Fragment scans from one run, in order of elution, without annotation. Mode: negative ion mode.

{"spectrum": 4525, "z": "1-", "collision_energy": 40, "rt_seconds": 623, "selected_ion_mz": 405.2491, "peakList": [[405.2510, 95], [265.1118, 42], [258.8819, 42], [244.1611, 41], [185.2377, 47], [171.9361, 48], [169.0875, 100], [126.1198, 40], [85.0294, 99], [75.0083, 57]]}

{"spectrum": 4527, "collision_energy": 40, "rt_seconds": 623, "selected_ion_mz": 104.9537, "peakList": [[78.7648, 100]]}

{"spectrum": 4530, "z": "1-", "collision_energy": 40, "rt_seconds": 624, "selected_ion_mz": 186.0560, "peakList": [[142.0663, 100], [96.2871, 18], [88.0548, 16], [76.6839, 18], [55.5821, 19]]}

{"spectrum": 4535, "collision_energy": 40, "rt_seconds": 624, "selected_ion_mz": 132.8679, "peakList": [[132.8680, 100], [119.8938, 2], [96.9694, 3], [91.0300, 2], [78.9585, 3], [67.9036, 2], [63.8996, 1], [62.9065, 1]]}

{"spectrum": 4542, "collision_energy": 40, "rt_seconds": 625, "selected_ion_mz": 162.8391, "peakList": [[162.8389, 100], [152.1347, 6], [121.0520, 37], [118.9928, 67], [82.0409, 11]]}

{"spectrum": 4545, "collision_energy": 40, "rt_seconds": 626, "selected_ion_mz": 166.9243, "peakList": [[141.0259, 8], [138.9298, 100], [110.9347, 37], [98.2222, 8], [83.4456, 8], [62.5575, 9], [57.1891, 7], [53.7375, 8]]}

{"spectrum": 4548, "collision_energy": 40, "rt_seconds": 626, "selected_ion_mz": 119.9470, "peakList": [[61.9878, 100]]}

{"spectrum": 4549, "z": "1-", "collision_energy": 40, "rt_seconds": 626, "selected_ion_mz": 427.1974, "peakList": [[427.2004, 100], [137.0182, 68], [85.0291, 89], [54.9571, 69], [51.0300, 60]]}

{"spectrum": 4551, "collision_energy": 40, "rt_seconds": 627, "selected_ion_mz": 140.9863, "peakList": [[98.0249, 8], [97.0595, 100], [82.9539, 14]]}

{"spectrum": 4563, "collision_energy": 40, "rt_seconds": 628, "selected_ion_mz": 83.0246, "peakList": [[83.0247, 100], [68.0009, 2], [66.9587, 1]]}

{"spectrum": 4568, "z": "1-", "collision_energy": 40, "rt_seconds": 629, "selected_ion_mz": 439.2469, "peakList": [[426.9949, 93], [299.9644, 85], [256.8513, 82], [142.0823, 100]]}

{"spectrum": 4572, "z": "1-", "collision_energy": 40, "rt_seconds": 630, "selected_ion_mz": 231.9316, "peakList": [[136.9330, 100], [117.8010, 48], [99.9257, 59], [72.6028, 43], [55.7336, 40]]}

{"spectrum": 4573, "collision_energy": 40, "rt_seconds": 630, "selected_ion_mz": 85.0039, "peakList": [[85.0039, 100], [57.9927, 5]]}

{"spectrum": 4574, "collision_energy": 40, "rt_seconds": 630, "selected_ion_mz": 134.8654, "peakList": [[134.8656, 100], [92.0254, 2], [91.0300, 3], [82.0852, 1]]}

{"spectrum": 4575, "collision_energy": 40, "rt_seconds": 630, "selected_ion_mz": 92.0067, "peakList": [[65.0139, 100]]}

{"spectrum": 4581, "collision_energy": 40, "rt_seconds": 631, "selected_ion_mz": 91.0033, "peakList": [[86.5777, 100], [62.3417, 98]]}

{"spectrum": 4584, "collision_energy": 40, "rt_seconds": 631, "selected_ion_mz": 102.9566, "peakList": [[81.1155, 8], [75.0082, 12], [74.9616, 19], [59.0132, 100], [51.0415, 9]]}

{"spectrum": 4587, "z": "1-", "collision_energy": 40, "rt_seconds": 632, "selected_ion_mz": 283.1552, "peakList": [[195.7106, 100], [138.2990, 88], [132.7351, 90], [130.1785, 97], [90.6929, 88], [74.9652, 79], [68.2592, 82], [60.4168, 91], [57.3186, 91], [56.0183, 93], [55.1163, 87]]}

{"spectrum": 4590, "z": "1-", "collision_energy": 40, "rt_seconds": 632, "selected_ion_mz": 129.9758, "peakList": [[61.9877, 100]]}

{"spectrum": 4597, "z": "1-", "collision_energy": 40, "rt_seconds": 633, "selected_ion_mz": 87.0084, "peakList": [[87.0083, 100], [59.5682, 8], [50.8277, 8]]}

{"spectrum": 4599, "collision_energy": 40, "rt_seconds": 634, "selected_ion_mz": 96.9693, "peakList": [[96.9691, 17], [78.9585, 100]]}

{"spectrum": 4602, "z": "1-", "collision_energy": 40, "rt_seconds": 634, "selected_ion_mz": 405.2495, "peakList": [[318.1938, 94], [169.0869, 88], [85.0291, 100], [75.0085, 90], [57.0340, 96]]}

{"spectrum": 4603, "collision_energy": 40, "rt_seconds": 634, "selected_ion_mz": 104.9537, "peakList": [[91.9000, 75], [76.9584, 100], [75.4247, 71]]}

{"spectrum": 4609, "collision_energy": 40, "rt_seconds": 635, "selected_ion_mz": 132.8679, "peakList": [[132.8680, 100], [131.0094, 2], [127.1419, 1], [123.8957, 2], [106.0408, 2], [96.9694, 3], [65.0136, 3]]}

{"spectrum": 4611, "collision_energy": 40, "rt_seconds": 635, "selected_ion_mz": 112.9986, "peakList": [[68.9952, 100]]}

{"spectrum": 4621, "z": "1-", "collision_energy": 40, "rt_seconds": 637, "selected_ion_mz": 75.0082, "peakList": [[75.0084, 100], [70.4559, 4]]}

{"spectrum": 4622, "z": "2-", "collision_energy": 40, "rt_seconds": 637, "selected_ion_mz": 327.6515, "peakList": [[419.8808, 23], [335.2177, 22], [183.0124, 100], [146.9388, 29], [145.8084, 27], [123.8153, 19], [110.9506, 20], [102.9487, 75], [79.9567, 27]]}

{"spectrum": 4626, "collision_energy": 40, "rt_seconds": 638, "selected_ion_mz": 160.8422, "peakList": [[160.8423, 100], [133.8657, 5], [132.9814, 9], [104.9861, 10], [73.0291, 13], [71.0135, 7], [60.0765, 6]]}

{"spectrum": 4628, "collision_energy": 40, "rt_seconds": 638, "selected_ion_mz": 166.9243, "peakList": [[138.9297, 100], [110.9345, 30], [89.1266, 6]]}

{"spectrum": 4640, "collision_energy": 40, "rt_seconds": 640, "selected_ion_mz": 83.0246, "peakList": [[83.0247, 100], [68.0011, 3], [66.9583, 1]]}

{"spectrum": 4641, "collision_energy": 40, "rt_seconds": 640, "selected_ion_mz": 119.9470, "peakList": [[76.0725, 3], [65.0139, 4], [61.9878, 100]]}

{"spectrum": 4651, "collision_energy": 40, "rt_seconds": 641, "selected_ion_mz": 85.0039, "peakList": [[85.0039, 100], [64.9228, 1], [57.9927, 5]]}

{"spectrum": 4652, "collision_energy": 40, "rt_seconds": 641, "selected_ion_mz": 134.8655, "peakList": [[134.8656, 100], [65.0139, 3]]}

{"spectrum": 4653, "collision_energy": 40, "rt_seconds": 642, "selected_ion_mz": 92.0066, "peakList": [[65.0139, 100]]}

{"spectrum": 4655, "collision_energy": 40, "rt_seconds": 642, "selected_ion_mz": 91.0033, "peakList": [[78.0479, 48], [67.1006, 49], [65.0141, 100]]}

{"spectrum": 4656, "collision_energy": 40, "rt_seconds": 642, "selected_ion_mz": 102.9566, "peakList": [[74.9618, 28], [74.0242, 8], [61.9879, 31], [59.0132, 100], [58.9584, 8]]}

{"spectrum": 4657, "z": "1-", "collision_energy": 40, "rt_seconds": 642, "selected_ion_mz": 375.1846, "peakList": [[375.1834, 7], [293.2133, 24], [231.7485, 4], [224.2682, 3], [156.8402, 4], [80.9648, 100], [79.9570, 36]]}

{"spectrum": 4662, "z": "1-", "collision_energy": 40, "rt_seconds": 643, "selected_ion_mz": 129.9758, "peakList": [[61.9877, 100]]}

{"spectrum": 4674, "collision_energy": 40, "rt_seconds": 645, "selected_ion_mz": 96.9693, "peakList": [[96.9691, 16], [78.9585, 100]]}

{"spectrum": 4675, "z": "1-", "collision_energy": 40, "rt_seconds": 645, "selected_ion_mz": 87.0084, "peakList": [[87.0084, 100], [56.6443, 6]]}

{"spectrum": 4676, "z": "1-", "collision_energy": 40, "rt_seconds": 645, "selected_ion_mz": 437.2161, "peakList": [[335.3158, 13], [268.2805, 13], [217.0848, 47], [191.0686, 100], [178.0057, 11], [169.0873, 42], [136.0188, 12], [115.9592, 12], [56.9989, 14]]}

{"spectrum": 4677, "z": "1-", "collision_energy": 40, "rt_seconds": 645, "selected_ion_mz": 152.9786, "peakList": [[109.0930, 21], [109.0294, 35], [108.9888, 100], [64.9981, 27]]}

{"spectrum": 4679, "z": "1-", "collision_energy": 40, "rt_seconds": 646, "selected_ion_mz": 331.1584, "peakList": [[205.2530, 17], [143.8733, 16], [79.9571, 100], [71.8937, 17]]}

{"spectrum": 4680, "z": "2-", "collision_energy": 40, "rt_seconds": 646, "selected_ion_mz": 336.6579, "peakList": [[467.1070, 66], [336.6566, 70], [280.2840, 52], [140.1100, 52], [86.2604, 50], [85.5060, 50], [84.2711, 52], [75.0082, 100], [64.3780, 44], [58.2143, 49], [50.9879, 55]]}

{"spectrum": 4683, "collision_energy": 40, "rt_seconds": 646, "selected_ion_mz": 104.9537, "peakList": [[83.9431, 87], [80.5751, 91], [61.6921, 100], [61.4831, 88], [56.4921, 99]]}

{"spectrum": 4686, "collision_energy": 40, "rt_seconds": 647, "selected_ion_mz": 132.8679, "peakList": [[132.8680, 100], [96.9698, 6], [79.9334, 1], [78.9586, 1], [65.0140, 1]]}

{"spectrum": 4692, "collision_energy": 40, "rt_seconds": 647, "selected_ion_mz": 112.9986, "peakList": [[68.9952, 100]]}

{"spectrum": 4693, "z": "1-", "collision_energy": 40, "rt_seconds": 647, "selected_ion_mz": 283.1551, "peakList": [[245.2431, 90], [205.0078, 84], [111.9573, 100], [88.9927, 72], [56.9919, 75]]}

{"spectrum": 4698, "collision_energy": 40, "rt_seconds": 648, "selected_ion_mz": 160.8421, "peakList": [[160.8420, 100], [133.0512, 4], [132.9813, 10], [104.9866, 10], [103.9894, 5], [73.0291, 11], [59.0131, 9]]}

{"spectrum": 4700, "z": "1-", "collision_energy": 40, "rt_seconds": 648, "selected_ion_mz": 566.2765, "peakList": [[498.2898, 100], [255.8473, 9], [150.0470, 10], [125.8963, 10], [106.9817, 11]]}

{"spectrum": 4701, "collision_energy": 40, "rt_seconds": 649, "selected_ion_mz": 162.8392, "peakList": [[162.8391, 100], [155.8612, 6], [121.0517, 42], [118.9930, 54], [114.9139, 6], [50.9319, 6]]}

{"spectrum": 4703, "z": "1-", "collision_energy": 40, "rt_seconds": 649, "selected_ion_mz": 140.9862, "peakList": [[97.0596, 100], [83.0250, 27], [82.9541, 27], [63.0645, 15], [61.0722, 16]]}

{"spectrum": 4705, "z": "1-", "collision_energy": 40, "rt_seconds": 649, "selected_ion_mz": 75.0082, "peakList": [[75.0084, 100], [66.2822, 5], [62.4078, 5]]}

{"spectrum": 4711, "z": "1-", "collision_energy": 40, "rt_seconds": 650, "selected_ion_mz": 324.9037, "peakList": [[324.9038, 15], [244.9464, 16], [126.9051, 100]]}

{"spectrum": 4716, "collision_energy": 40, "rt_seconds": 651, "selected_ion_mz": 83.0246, "peakList": [[83.0247, 100], [68.0011, 2]]}

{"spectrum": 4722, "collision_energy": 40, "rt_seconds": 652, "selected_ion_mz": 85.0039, "peakList": [[85.0039, 100], [57.9927, 6]]}

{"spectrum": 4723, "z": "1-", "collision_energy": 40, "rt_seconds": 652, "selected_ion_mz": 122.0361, "peakList": [[122.0344, 95], [95.0244, 61], [82.0168, 67], [61.9880, 100]]}

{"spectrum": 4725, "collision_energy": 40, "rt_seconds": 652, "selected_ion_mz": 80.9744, "peakList": [[64.5463, 100]]}

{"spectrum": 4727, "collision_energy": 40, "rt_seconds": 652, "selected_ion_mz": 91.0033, "peakList": [[83.0049, 56], [81.3410, 57], [65.0139, 100], [52.1164, 52]]}

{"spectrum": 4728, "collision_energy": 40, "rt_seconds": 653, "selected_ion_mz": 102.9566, "peakList": [[89.9263, 11], [74.9615, 20], [59.0133, 100], [55.0186, 11]]}

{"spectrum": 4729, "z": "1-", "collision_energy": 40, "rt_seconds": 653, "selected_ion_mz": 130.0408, "peakList": [[130.0413, 70], [65.0142, 10], [61.9878, 100]]}

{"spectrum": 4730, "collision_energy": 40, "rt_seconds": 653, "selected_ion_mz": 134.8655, "peakList": [[134.8657, 100], [107.0254, 2], [78.8764, 1], [57.9749, 3]]}

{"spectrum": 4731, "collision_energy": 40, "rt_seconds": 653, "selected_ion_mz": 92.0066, "peakList": [[65.0139, 100]]}

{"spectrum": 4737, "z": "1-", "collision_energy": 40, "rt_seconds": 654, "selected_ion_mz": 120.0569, "peakList": [[120.0565, 85], [110.7392, 7], [73.6589, 7], [61.9878, 100]]}

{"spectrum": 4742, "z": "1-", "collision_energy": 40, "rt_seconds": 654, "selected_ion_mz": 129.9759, "peakList": [[61.9878, 100]]}

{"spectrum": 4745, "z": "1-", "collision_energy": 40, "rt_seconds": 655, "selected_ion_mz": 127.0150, "peakList": [[127.0151, 86], [82.9458, 100], [60.9046, 67], [58.0291, 61]]}

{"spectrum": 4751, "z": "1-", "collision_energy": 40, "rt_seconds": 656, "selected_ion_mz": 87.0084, "peakList": [[87.0084, 100], [64.3841, 8], [60.8528, 7], [53.0246, 7], [51.8067, 7]]}

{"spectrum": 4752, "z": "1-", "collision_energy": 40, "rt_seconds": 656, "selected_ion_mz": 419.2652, "peakList": [[238.7981, 27], [172.9075, 24], [92.0807, 43], [87.1174, 23], [85.0295, 33], [75.0081, 100], [52.0448, 24]]}

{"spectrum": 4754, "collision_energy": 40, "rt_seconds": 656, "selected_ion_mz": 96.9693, "peakList": [[96.9694, 17], [78.9585, 100]]}

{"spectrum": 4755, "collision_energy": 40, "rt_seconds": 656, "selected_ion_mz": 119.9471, "peakList": [[93.0091, 3], [65.0141, 4], [61.9878, 100]]}

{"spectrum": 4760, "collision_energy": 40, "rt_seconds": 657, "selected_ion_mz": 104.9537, "peakList": [[79.6963, 79], [71.0967, 67], [61.9877, 100]]}

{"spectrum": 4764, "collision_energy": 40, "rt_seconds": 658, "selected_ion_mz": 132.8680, "peakList": [[132.8680, 100], [106.0414, 2], [97.9615, 1], [96.9695, 3], [92.0873, 2], [67.0291, 1]]}

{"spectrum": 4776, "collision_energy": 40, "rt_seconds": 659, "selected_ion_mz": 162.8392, "peakList": [[162.8392, 100], [121.0520, 24], [118.9930, 55], [94.9810, 7]]}

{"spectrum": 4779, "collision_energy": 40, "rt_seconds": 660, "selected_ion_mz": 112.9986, "peakList": [[68.9952, 100]]}

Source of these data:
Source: Canis lupus familiaris
Acquired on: Thermo Q Exactive Orbitrap
Material: serum
Sample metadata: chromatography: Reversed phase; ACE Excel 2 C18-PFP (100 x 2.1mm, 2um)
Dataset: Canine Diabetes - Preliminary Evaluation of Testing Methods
